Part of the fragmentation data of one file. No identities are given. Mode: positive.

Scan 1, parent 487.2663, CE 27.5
Peak m/z,Abundance
51.9444,1
55.0548,2
63.0150,1
67.0548,3
69.0702,2
79.0544,2
81.0701,3
83.0861,2
95.0855,2
134.9916,2
147.0636,2
149.8356,2
487.2628,100

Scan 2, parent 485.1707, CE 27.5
Peak m/z,Abundance
56.9656,19
69.0342,3
85.0290,5
95.0859,3
98.9756,100
110.9758,3
116.9860,75
128.9860,7
134.9964,32
137.0598,5
146.9966,7
147.0440,3
158.9961,10
163.0751,3
177.0067,12
211.0643,3
219.0175,5
237.0269,9
263.0948,30
281.1057,38
299.1164,7
305.1059,14
323.1163,46
341.1265,12
365.1269,12
425.1476,65
443.1577,6
485.1672,8

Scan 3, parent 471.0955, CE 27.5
Peak m/z,Abundance
229.0314,15
247.0419,100

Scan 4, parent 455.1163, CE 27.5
Peak m/z,Abundance
52.9883,1
75.1015,1
89.9479,1
101.1241,1
112.8956,1
413.6586,1
417.3769,1
455.1154,100

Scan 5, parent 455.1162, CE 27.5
Peak m/z,Abundance
56.0376,2
70.0657,4
72.0815,3
78.8963,3
85.0285,4
86.8778,3
95.0288,3
98.0611,3
119.0487,3
128.9660,3
147.0442,7
239.0895,4
257.8384,3
294.9077,3
345.0770,3
455.1148,100

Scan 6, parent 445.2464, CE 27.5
Peak m/z,Abundance
56.9656,30
72.9602,3
293.1777,8
311.1886,77
327.1832,3
329.1992,100
330.2028,2
345.1932,2
347.2097,17
352.2160,4
385.2255,11
445.2476,6

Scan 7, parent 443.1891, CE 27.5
Peak m/z,Abundance
70.0658,1
85.0289,1
97.0652,1
137.0599,1
203.0528,1
259.0787,1
281.1358,2
443.1883,100

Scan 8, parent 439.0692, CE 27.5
Peak m/z,Abundance
72.9378,5
90.9482,3
119.0192,5
145.0346,5
163.0461,3
187.0454,3
213.0237,4
215.0161,55
229.0316,17
247.0421,100
361.0254,4

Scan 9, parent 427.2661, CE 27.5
Peak m/z,Abundance
52.0116,1
97.0650,2
97.9932,1
105.0703,2
107.0498,2
120.0176,1
131.0489,2
131.1430,1
133.0652,1
137.0596,3
147.0435,2
273.0743,2
313.7107,1
333.0545,2
427.2657,100

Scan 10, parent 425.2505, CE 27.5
Peak m/z,Abundance
56.9310,1
133.1007,1
142.1264,1
172.1043,1
270.7951,1
425.2502,100

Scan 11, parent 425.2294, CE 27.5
Peak m/z,Abundance
51.0648,5
59.0610,35
194.0515,7
207.0661,6
425.2290,100

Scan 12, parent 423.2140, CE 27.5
Peak m/z,Abundance
55.0551,5
56.0188,5
56.9656,4
67.0548,10
79.0552,5
81.0706,8
161.0959,6
240.2327,7
247.8170,5
284.1728,5
321.1658,6
327.8394,5
415.1068,6
423.2133,100

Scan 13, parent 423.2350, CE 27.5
Peak m/z,Abundance
177.0907,1
178.0941,1
309.1692,1
423.2346,100

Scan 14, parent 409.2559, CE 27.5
Peak m/z,Abundance
92.0867,1
367.1791,1
409.2556,100

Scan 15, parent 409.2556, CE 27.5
Peak m/z,Abundance
56.9657,4
98.9747,1
145.8561,1
187.8418,1
211.0640,1
213.0790,1
217.0744,1
225.0806,1
231.0891,2
255.0913,1
267.0896,3
269.1049,4
285.1005,3
287.1154,3
316.8055,1
349.1677,1
367.1781,3
409.2551,100

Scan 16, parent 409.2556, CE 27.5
Peak m/z,Abundance
67.0548,1
81.0703,1
115.0526,1
146.9584,1
178.9760,1
182.8878,1
305.8199,1
322.9564,1
409.2551,100

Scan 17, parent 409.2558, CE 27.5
Peak m/z,Abundance
56.9654,1
285.1005,1
367.1775,1
409.2551,100

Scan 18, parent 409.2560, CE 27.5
Peak m/z,Abundance
56.9656,9
81.0706,1
97.9678,1
115.9782,1
128.9858,2
146.9962,2
173.0115,1
189.0053,1
203.0592,1
213.0794,1
217.0740,1
231.0905,3
239.0957,3
241.1104,9
242.0809,1
253.1102,1
257.1058,2
259.1213,16
260.0930,1
269.1057,2
280.0984,1
297.1008,1
298.1075,1
331.1581,1
349.1679,13
367.1785,25
385.1906,2
409.2554,100

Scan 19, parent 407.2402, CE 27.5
Peak m/z,Abundance
55.0551,1
277.8559,1
394.7933,1
407.2395,100

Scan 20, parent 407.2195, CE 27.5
Peak m/z,Abundance
61.9250,9
67.0546,12
81.0707,39
162.0314,14
266.1304,11
349.9329,12
389.2289,15
407.2239,100

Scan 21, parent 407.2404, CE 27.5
Peak m/z,Abundance
56.9655,1
67.0549,2
72.0815,1
93.0700,2
119.0852,1
300.2903,2
307.1278,1
367.1543,2
407.2397,100

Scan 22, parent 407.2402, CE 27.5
Peak m/z,Abundance
67.0553,1
70.0661,1
150.1685,1
300.2888,1
407.2399,100

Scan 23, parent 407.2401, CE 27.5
Peak m/z,Abundance
96.9310,1
189.9936,1
407.2397,100

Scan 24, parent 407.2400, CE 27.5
Peak m/z,Abundance
84.0191,1
96.0186,1
132.1016,1
277.3086,1
295.1490,1
319.2309,1
407.2395,100

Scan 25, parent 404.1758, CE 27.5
Peak m/z,Abundance
62.0608,100
87.0444,4
104.0708,4

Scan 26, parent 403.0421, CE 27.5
Peak m/z,Abundance
97.0287,3
119.0189,7
137.0296,5
177.0095,14
217.0407,3
219.0198,28
243.0189,6
258.9984,5
261.0301,100
262.0318,5
277.0102,8
282.9994,10
301.0100,24
303.0107,3
305.0055,6
380.9662,3
385.0305,7
398.9765,12
403.0431,12

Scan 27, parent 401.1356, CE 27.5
Peak m/z,Abundance
56.9654,28
67.0548,22
85.0289,26
92.0867,51
93.0703,31
97.0652,25
105.0698,27
107.0854,31
137.0597,36
194.8902,29
285.1017,48
369.1322,49
401.1328,100

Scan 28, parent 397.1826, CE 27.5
Peak m/z,Abundance
136.0616,100
268.1034,15

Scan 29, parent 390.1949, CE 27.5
Peak m/z,Abundance
56.9656,19
98.9755,3
110.9756,4
116.9858,2
128.9858,8
146.9966,8
161.0121,3
171.0326,2
185.0485,5
189.0434,4
199.0639,3
203.0590,10
205.0745,3
211.0643,2
217.0750,5
223.0855,4
237.0429,5
239.0951,3
255.0537,4
255.0896,5
273.1000,4
280.0982,2
298.1076,2
331.1574,33
349.1682,100
367.1793,22

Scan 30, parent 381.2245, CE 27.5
Peak m/z,Abundance
149.8261,1
307.1866,1
381.2241,100

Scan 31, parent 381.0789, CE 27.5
Peak m/z,Abundance
75.9327,1
130.1450,1
155.0674,1
177.8380,1
201.0154,2
257.1454,1
381.0786,100

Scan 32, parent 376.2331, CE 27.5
Peak m/z,Abundance
67.0551,2
77.0089,18
81.0701,2
95.0193,16
187.0816,6
205.0913,3
225.1333,14
227.1119,3
241.1272,8
243.1435,100
261.1544,38
335.2171,21
353.2165,91

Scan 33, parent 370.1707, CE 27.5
Peak m/z,Abundance
69.0706,8
86.0969,100
132.1019,33

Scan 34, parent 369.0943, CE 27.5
Peak m/z,Abundance
50.9792,33
57.0338,38
67.0541,46
68.9670,44
71.0500,42
85.0651,41
92.0920,82
107.0854,100
111.0444,60
111.0525,47
113.9860,50
125.0966,50
153.0908,84
181.7929,48

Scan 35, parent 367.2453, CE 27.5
Peak m/z,Abundance
59.8961,1
67.0549,1
69.0705,1
233.7958,1
367.2449,100

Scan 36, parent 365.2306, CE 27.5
Peak m/z,Abundance
55.0185,5
55.0551,10
57.0343,8
67.0549,13
69.0704,7
79.0549,18
81.0704,30
83.0498,9
83.0858,2
85.0289,2
91.0545,11
93.0703,12
95.0497,5
95.0858,7
97.0651,12
105.0702,5
107.0858,5
109.0650,6
111.0443,10
117.0697,6
119.0852,7
121.1009,4
123.0803,5
137.0596,3
145.1010,5
234.1201,6
291.1958,9
365.2292,100

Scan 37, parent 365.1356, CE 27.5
Peak m/z,Abundance
50.0275,1
186.0656,3
365.1351,100

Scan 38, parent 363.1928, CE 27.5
Peak m/z,Abundance
69.0706,65
79.0547,44
81.0704,64
233.7369,43
363.1956,100

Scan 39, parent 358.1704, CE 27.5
Peak m/z,Abundance
69.0342,10
86.0605,31
87.0445,94
104.0709,100

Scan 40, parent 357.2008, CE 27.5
Peak m/z,Abundance
64.9161,1
69.0706,1
77.9692,3
79.0552,1
81.0703,2
93.0695,1
95.0859,1
107.0855,1
113.9155,1
116.9851,1
116.9926,1
134.9963,1
215.9658,1
229.1159,4
292.9149,1
357.2006,100

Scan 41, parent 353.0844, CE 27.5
Peak m/z,Abundance
63.9249,2
69.0341,4
85.0288,4
245.0512,4
310.2765,3
353.0838,100

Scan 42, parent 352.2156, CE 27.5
Peak m/z,Abundance
56.9656,47
71.9526,5
72.9603,3
293.1780,11
311.1888,80
327.1846,4
329.1993,100
334.2728,2
345.1950,2
347.2090,13
352.2149,4

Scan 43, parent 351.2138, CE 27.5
Peak m/z,Abundance
79.0548,1
105.0703,1
133.0643,1
137.0595,2
165.0912,1
166.0946,1
351.2136,100

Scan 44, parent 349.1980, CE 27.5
Peak m/z,Abundance
55.0549,1
71.8761,1
79.0545,1
81.0703,1
83.0776,1
91.0547,1
103.8875,1
105.0704,1
132.0580,1
137.0586,1
151.8738,1
165.0918,1
166.0938,1
167.1593,1
191.0705,1
349.1980,100

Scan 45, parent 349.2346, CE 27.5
Peak m/z,Abundance
79.0546,2
115.1321,1
128.9633,1
349.2344,100

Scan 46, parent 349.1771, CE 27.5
Peak m/z,Abundance
57.8913,14
82.0507,13
113.1105,14
349.1778,100

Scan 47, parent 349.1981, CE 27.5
Peak m/z,Abundance
55.0548,1
57.0706,1
67.0549,1
70.0657,1
81.0703,1
95.0860,1
227.2787,1
286.3002,1
313.9156,1
349.1979,100

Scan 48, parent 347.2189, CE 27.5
Peak m/z,Abundance
88.0766,1
284.2952,1
285.2971,1
347.2186,100

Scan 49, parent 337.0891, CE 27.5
Peak m/z,Abundance
52.8989,2
57.0702,2
83.0322,2
140.8796,3
223.2735,3
248.1555,3
271.1923,3
337.0886,100

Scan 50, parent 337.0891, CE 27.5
Peak m/z,Abundance
62.9795,4
69.0706,5
70.0657,4
85.0291,8
90.0974,4
93.0705,4
95.0489,4
97.0287,6
97.0650,5
98.9760,5
111.8937,5
117.0751,4
134.0989,4
200.0402,4
238.2761,4
337.0885,100

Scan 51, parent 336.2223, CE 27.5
Peak m/z,Abundance
55.0549,1
60.8895,1
67.0551,3
68.8890,1
73.9225,1
79.0548,2
93.0705,1
107.0854,2
321.9363,1
336.2206,100

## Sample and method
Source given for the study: Cycas revoluta
Instrument: Q Exactive
Dataset: Reference metabolome of Cycas revoluta, several tissues, redundant spectra removed
